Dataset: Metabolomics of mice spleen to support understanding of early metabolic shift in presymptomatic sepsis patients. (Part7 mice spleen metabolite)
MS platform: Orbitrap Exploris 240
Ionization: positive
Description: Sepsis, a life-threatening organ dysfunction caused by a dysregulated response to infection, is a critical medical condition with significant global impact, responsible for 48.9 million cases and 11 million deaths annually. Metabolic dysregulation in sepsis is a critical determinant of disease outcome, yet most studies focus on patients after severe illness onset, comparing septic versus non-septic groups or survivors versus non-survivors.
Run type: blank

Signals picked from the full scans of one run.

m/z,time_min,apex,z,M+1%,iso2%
121.065,6.48,5.2e4,-,-,-
182.081,6.48,3.6e4,-,-,-
130.123,6.48,2.6e4,-,-,-
99.055,6.48,2.6e4,-,-,-
313.126,6.48,2.5e4,-,-,-
328.196,6.49,2.1e5,-,-,-
158.118,6.49,1.4e5,-,-,-
180.100,6.49,6.2e4,-,-,-
190.159,6.49,5.0e4,-,-,-
179.128,6.50,1.0e5,-,-,-
218.139,6.50,8.6e4,-,-,-
636.160,6.50,5.2e4,-,-,-
256.263,6.50,2.7e4,-,-,-
141.031,6.50,2.6e4,-,-,-
191.128,6.51,7.1e4,-,-,-
209.165,6.51,6.3e4,-,-,-
125.060,6.51,5.5e4,-,-,-
249.157,6.51,3.8e4,-,-,-
188.143,6.51,3.1e4,-,-,-
414.249,6.52,2.1e5,-,-,-
665.289,6.52,1.4e5,2,89,-
103.050,6.52,6.6e4,-,-,-
239.089,6.52,2.7e4,-,-,-
318.792,6.52,2.7e4,-,-,-
281.247,6.52,2.6e4,-,-,-
297.191,6.53,1.8e5,-,-,-
314.217,6.53,1.6e5,-,-,-
99.044,6.53,1.5e5,-,-,-
160.133,6.53,1.4e5,-,-,-
142.123,6.53,7.3e4,-,-,-
114.128,6.53,6.9e4,-,-,-
290.160,6.53,4.6e4,-,-,-
191.154,6.53,3.7e4,-,-,-
273.133,6.53,2.7e4,-,-,-
195.088,6.55,2.2e5,-,-,-
418.265,6.55,1.9e5,-,-,-
241.105,6.55,4.3e4,-,-,-
165.112,6.55,3.5e4,-,-,-
372.202,6.56,4.5e5,-,-,-
503.325,6.56,4.3e5,1,27,31
253.164,6.56,2.2e5,-,-,-
213.073,6.56,1.0e5,-,-,-
197.080,6.56,7.7e4,-,-,-
136.990,6.56,4.8e4,-,-,-
191.091,6.56,4.5e4,-,-,-
561.364,6.56,4.2e4,-,-,-
168.138,6.56,3.5e4,-,-,-
178.123,6.56,2.7e4,-,-,-
119.070,6.56,2.7e4,-,-,-
504.265,6.57,1.7e5,-,-,-
349.217,6.57,6.0e4,-,-,-
532.710,6.57,4.0e4,-,-,-
202.144,6.57,3.5e4,-,-,-
201.123,6.57,3.4e4,-,-,-
259.117,6.57,3.4e4,-,-,-
196.133,6.57,2.6e4,-,-,-
281.099,6.57,2.5e4,-,-,-
170.154,6.57,2.5e4,-,-,-
223.154,6.58,2.6e5,-,-,-
415.254,6.58,1.5e5,-,-,-
491.796,6.58,3.3e4,-,-,-
177.139,6.58,3.0e4,-,-,-
145.967,6.58,2.9e4,-,-,-
386.780,6.58,2.8e4,-,-,-
230.139,6.58,2.8e4,-,-,-
553.838,6.59,3.8e5,2,60,-
372.223,6.59,2.5e5,-,-,-
177.091,6.59,9.4e4,-,-,-
335.224,6.59,8.2e4,-,-,-
155.118,6.59,4.2e4,-,-,-
215.070,6.59,3.2e4,-,-,-
312.165,6.61,7.6e4,-,-,-
230.175,6.61,7.2e4,-,-,-
432.783,6.61,4.0e4,-,-,-
267.121,6.61,4.0e4,-,-,-
271.115,6.61,3.0e4,-,-,-
269.211,6.61,2.6e4,-,-,-
225.160,6.62,2.5e5,-,-,-
497.480,6.62,2.1e5,2,60,-
363.249,6.62,1.0e5,-,-,-
245.137,6.62,3.6e4,-,-,-
316.212,6.62,3.3e4,-,-,-
187.096,6.63,2.8e5,-,-,-
548.291,6.63,1.5e5,-,-,-
111.080,6.63,1.5e5,-,-,-
209.078,6.63,8.0e4,-,-,-
168.066,6.63,5.3e4,-,-,-
181.116,6.63,3.2e4,-,-,-
172.105,6.63,2.8e4,-,-,-
122.974,6.63,2.7e4,-,-,-
462.291,6.64,1.5e5,-,-,-
314.175,6.64,1.0e5,-,-,-
357.236,6.64,1.0e5,-,-,-
136.076,6.64,6.1e4,-,-,-
129.048,6.64,3.1e4,-,-,-
600.698,6.64,2.5e4,-,-,-
334.222,6.65,3.5e5,-,-,-
262.165,6.65,3.2e5,-,-,-
212.118,6.65,1.6e5,-,-,-
663.330,6.65,5.7e4,-,-,-
